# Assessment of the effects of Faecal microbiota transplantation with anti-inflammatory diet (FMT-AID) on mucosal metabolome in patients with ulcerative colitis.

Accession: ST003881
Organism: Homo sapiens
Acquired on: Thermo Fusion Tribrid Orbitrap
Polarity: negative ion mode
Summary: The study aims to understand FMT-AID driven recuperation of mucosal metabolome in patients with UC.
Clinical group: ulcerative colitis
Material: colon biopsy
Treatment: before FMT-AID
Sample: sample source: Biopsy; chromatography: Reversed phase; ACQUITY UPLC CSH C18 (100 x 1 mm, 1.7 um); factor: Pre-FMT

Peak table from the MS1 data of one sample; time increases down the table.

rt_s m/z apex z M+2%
376 111.045 6.5e3 - -
376 100.926 6.2e3 - -
377 129.976 8.8e4 - -
377 651.311 2.3e4 - -
377 174.002 2.2e4 - -
377 112.999 2.0e4 - -
377 174.951 1.7e4 - -
377 211.061 1.3e4 - -
377 193.952 1.2e4 - -
377 201.077 1.0e4 - -
377 112.988 9.1e3 - -
377 145.942 7.8e3 - -
377 327.859 7.7e3 - -
377 172.061 7.0e3 - -
379 606.075 4.5e4 - -
379 315.097 2.7e4 - -
379 169.992 2.6e4 - -
379 172.098 2.5e4 - -
379 233.103 2.3e4 - -
379 317.136 1.6e4 - -
379 259.934 1.1e4 - -
379 412.211 1.1e4 - -
379 126.002 1.1e4 - -
379 203.092 1.0e4 - -
379 286.970 9.3e3 - -
379 396.891 8.4e3 - -
379 222.947 6.3e3 - -
379 166.059 6.1e3 - -
379 109.029 6.1e3 - -
381 146.961 4.8e4 - -
381 372.902 3.1e4 - -
381 252.088 1.9e4 - -
381 174.960 8.9e3 - -
381 336.891 8.5e3 - -
381 356.831 5.1e3 - -
383 91.013 4.7e4 - -
383 316.948 4.6e4 - -
383 414.214 1.6e4 - -
383 381.215 1.2e4 - -
383 89.033 1.2e4 - -
383 268.869 9.0e3 - -
383 390.874 8.7e3 - -
383 221.010 8.1e3 - -
383 232.935 8.1e3 - -
383 368.890 7.8e3 - -
383 240.051 7.6e3 - -
383 582.881 7.6e3 - -
383 102.949 5.1e3 - -
385 248.961 9.7e4 - -
385 210.041 7.5e4 - -
385 177.957 1.8e4 - -
385 219.952 1.7e4 - -
385 331.091 1.6e4 - -
385 388.103 1.2e4 - -
385 559.274 9.4e3 - -
385 450.582 8.6e3 - -
386 180.067 1.3e4 - -
386 222.950 1.0e4 - -
386 306.919 9.2e3 - -
386 174.960 7.9e3 - -
386 197.963 7.5e3 - -
386 403.879 6.6e3 - -
386 289.935 6.3e3 - -
386 103.920 6.2e3 - -
388 318.146 3.7e4 - -
388 180.030 2.9e4 - -
388 119.947 2.1e4 - -
388 325.862 1.8e4 - -
388 348.157 9.9e3 - -
388 116.931 9.4e3 - -
388 601.296 8.9e3 - -
388 162.934 7.5e3 - -
390 902.439 2.3e4 1 -
390 148.040 1.2e4 - -
390 588.243 1.0e4 - -
390 142.929 9.4e3 - -
390 489.571 9.3e3 - -
390 135.902 7.1e3 - -
390 218.963 6.7e3 - -
390 230.997 6.4e3 - -
390 208.935 6.3e3 - -
390 105.019 5.7e3 - -
392 175.959 3.9e4 - -
392 446.906 2.8e4 - -
392 239.056 1.2e4 - -
392 192.030 1.2e4 - -
392 697.392 1.0e4 - -
392 211.044 8.2e3 - -
392 143.934 6.5e3 - -
392 200.986 6.0e3 - -
392 176.035 5.4e3 - -
393 700.379 1.3e4 - -
393 184.993 9.6e3 - -
395 421.013 5.9e4 - -
395 164.927 4.7e4 - -
395 438.003 3.0e4 - -
395 390.167 7.1e3 - -
395 102.949 5.7e3 - -
397 552.273 2.0e4 - -
397 616.332 1.8e4 - -
